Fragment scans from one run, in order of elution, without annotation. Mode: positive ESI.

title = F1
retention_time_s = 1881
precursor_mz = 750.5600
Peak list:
283.317 = 10 | 620.539 = 15 | 665.392 = 29 | 676.592 = 10 | 689.695 = 22 | 690.523 = 52 | 691.564 = 13 | 692.501 = 30 | 706.394 = 11 | 707.396 = 12
715.611 = 14 | 731.683 = 12 | 732.653 = 100 | 733.627 = 44

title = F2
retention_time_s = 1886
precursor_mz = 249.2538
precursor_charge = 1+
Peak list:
118.146 = 30 | 132.130 = 100 | 231.159 = 9

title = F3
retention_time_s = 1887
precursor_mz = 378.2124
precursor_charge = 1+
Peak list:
97.064 = 76 | 99.044 = 100 | 101.059 = 58 | 102.910 = 37 | 113.059 = 53 | 115.075 = 52 | 116.967 = 35 | 123.079 = 38 | 201.847 = 35 | 342.120 = 42
360.202 = 40 | 360.255 = 49 | 360.300 = 56 | 364.450 = 38

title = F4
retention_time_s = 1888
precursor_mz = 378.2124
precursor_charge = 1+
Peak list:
99.053 = 24 | 137.067 = 12 | 141.091 = 10 | 157.047 = 11 | 195.222 = 10 | 248.066 = 14 | 293.037 = 11 | 318.186 = 50 | 319.160 = 28 | 334.281 = 13
337.114 = 12 | 342.168 = 25 | 360.292 = 100 | 361.250 = 79

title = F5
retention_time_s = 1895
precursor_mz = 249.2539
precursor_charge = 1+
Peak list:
118.145 = 28 | 132.125 = 100 | 231.181 = 9

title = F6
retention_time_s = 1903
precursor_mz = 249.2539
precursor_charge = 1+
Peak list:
118.119 = 31 | 132.123 = 100 | 231.217 = 11

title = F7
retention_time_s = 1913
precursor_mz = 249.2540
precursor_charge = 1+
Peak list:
118.123 = 31 | 132.111 = 100 | 231.208 = 8

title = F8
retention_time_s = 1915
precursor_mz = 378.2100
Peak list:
99.046 = 16 | 123.077 = 14 | 141.174 = 11 | 248.203 = 12 | 290.308 = 11 | 315.163 = 10 | 318.229 = 42 | 319.256 = 23 | 320.212 = 15 | 334.184 = 16
342.342 = 12 | 343.301 = 20 | 360.215 = 100 | 361.229 = 61

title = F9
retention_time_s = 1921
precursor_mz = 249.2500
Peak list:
118.083 = 29 | 132.094 = 100 | 231.153 = 11

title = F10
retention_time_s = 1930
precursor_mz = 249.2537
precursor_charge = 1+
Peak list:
118.131 = 29 | 132.104 = 100 | 231.144 = 11

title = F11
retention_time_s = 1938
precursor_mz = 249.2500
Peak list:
118.119 = 30 | 132.148 = 100 | 231.132 = 10

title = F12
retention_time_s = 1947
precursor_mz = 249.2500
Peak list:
118.130 = 28 | 132.100 = 100 | 231.155 = 12

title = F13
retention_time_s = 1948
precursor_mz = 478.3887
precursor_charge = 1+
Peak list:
391.379 = 13 | 417.478 = 11 | 418.296 = 34 | 419.251 = 40 | 420.169 = 21 | 421.195 = 25 | 433.288 = 12 | 434.327 = 18 | 437.271 = 11 | 442.427 = 14
443.279 = 20 | 459.726 = 33 | 460.418 = 73 | 461.299 = 100

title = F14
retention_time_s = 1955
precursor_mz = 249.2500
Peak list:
118.135 = 29 | 132.138 = 100 | 231.187 = 11

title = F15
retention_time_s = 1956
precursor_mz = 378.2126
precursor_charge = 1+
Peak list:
99.044 = 100 | 122.848 = 42 | 123.080 = 71 | 155.813 = 45 | 196.871 = 38 | 234.980 = 42 | 258.866 = 43 | 311.152 = 42 | 317.151 = 58 | 320.668 = 35
344.002 = 39 | 352.850 = 42 | 360.193 = 50 | 360.277 = 61

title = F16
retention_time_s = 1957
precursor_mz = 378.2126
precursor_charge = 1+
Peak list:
99.052 = 13 | 111.123 = 9 | 115.100 = 14 | 123.106 = 10 | 157.084 = 11 | 248.109 = 15 | 318.224 = 34 | 319.138 = 26 | 320.074 = 14 | 336.271 = 12
342.283 = 9 | 343.168 = 9 | 360.195 = 100 | 361.224 = 47

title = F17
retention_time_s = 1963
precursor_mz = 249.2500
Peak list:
118.104 = 27 | 132.128 = 100 | 231.145 = 10

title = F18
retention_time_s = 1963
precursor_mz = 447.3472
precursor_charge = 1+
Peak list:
85.083 = 31 | 99.076 = 24 | 141.101 = 83 | 289.144 = 71 | 290.155 = 100 | 307.267 = 17 | 308.263 = 24 | 388.100 = 9 | 390.113 = 5 | 413.182 = 5
429.721 = 8 | 430.367 = 12 | 431.272 = 27 | 447.343 = 77

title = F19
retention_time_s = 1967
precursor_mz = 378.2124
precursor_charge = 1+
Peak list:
97.064 = 60 | 99.044 = 100 | 115.077 = 72 | 147.039 = 48 | 178.098 = 50 | 299.360 = 50 | 360.289 = 78

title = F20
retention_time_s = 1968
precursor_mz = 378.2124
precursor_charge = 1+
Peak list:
99.099 = 17 | 111.133 = 11 | 113.111 = 15 | 115.024 = 13 | 196.189 = 10 | 290.291 = 11 | 293.164 = 17 | 318.120 = 48 | 319.193 = 20 | 334.265 = 10
336.418 = 10 | 343.249 = 16 | 360.269 = 100 | 361.264 = 58

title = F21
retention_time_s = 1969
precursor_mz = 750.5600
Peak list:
591.316 = 12 | 620.521 = 12 | 665.262 = 29 | 666.187 = 12 | 689.616 = 20 | 690.492 = 46 | 691.446 = 10 | 692.454 = 20 | 714.111 = 16 | 723.682 = 10
731.966 = 22 | 732.711 = 100 | 733.602 = 31 | 739.365 = 9

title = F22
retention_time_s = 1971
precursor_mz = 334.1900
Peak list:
115.122 = 9 | 149.157 = 10 | 157.119 = 12 | 171.173 = 10 | 215.221 = 53 | 235.181 = 9 | 260.216 = 8 | 274.202 = 35 | 276.282 = 16 | 288.300 = 8
292.017 = 7 | 299.293 = 19 | 316.198 = 100 | 317.260 = 68

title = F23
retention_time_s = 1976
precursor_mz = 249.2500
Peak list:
118.137 = 30 | 132.139 = 100 | 231.130 = 10

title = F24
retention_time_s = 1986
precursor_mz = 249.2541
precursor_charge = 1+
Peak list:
118.117 = 30 | 132.145 = 100 | 231.162 = 12

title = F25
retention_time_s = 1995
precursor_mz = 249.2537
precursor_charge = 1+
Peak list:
118.135 = 26 | 132.128 = 100 | 231.167 = 10

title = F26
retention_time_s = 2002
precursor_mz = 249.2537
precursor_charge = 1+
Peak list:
118.124 = 28 | 132.131 = 100 | 231.151 = 10

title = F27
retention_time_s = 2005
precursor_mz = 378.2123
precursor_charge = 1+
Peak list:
113.141 = 16 | 115.098 = 12 | 123.092 = 12 | 141.135 = 12 | 157.060 = 14 | 248.258 = 11 | 293.134 = 15 | 318.175 = 46 | 319.253 = 16 | 336.147 = 14
342.203 = 21 | 343.233 = 12 | 360.157 = 100 | 361.171 = 62

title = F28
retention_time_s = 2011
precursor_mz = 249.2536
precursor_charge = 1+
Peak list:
118.122 = 28 | 132.124 = 100 | 231.208 = 10

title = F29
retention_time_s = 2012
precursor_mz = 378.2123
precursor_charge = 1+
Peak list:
97.065 = 91 | 99.044 = 100 | 101.060 = 63 | 113.060 = 66 | 131.070 = 70 | 141.092 = 78 | 145.129 = 56 | 223.038 = 53 | 318.177 = 64 | 318.210 = 56
319.158 = 55 | 360.109 = 58 | 360.176 = 89 | 360.290 = 92

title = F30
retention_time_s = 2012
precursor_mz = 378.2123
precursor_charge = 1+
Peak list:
97.129 = 13 | 99.078 = 18 | 115.008 = 12 | 123.118 = 9 | 248.196 = 12 | 290.249 = 7 | 318.137 = 30 | 319.261 = 24 | 320.173 = 9 | 332.306 = 7
342.319 = 17 | 343.231 = 10 | 360.376 = 100 | 361.303 = 38

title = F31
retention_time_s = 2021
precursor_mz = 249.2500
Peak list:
118.113 = 27 | 132.107 = 100 | 231.142 = 9

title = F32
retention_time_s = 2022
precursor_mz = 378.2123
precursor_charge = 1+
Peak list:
97.103 = 16 | 99.088 = 17 | 113.047 = 17 | 115.131 = 16 | 123.077 = 15 | 141.005 = 15 | 290.132 = 16 | 318.094 = 62 | 319.240 = 34 | 320.145 = 13
332.410 = 12 | 342.189 = 14 | 360.314 = 100 | 361.192 = 50

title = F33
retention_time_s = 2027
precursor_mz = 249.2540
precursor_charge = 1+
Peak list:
118.096 = 27 | 132.140 = 100 | 231.159 = 11

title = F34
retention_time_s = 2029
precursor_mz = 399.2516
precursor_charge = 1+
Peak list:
199.085 = 15 | 299.163 = 100 | 381.314 = 7

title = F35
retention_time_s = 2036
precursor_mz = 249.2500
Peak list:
118.117 = 30 | 132.112 = 100 | 231.170 = 11

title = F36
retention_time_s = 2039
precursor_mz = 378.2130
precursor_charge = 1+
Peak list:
99.106 = 16 | 111.104 = 9 | 113.130 = 9 | 115.047 = 18 | 157.149 = 14 | 248.226 = 9 | 290.328 = 11 | 318.154 = 42 | 319.286 = 24 | 320.243 = 9
334.323 = 11 | 343.191 = 15 | 360.228 = 100 | 361.248 = 75

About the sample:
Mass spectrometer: LTQ Velos ETD
Run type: blank
Method: LC-MS/MS lipidomics positive mode
Title: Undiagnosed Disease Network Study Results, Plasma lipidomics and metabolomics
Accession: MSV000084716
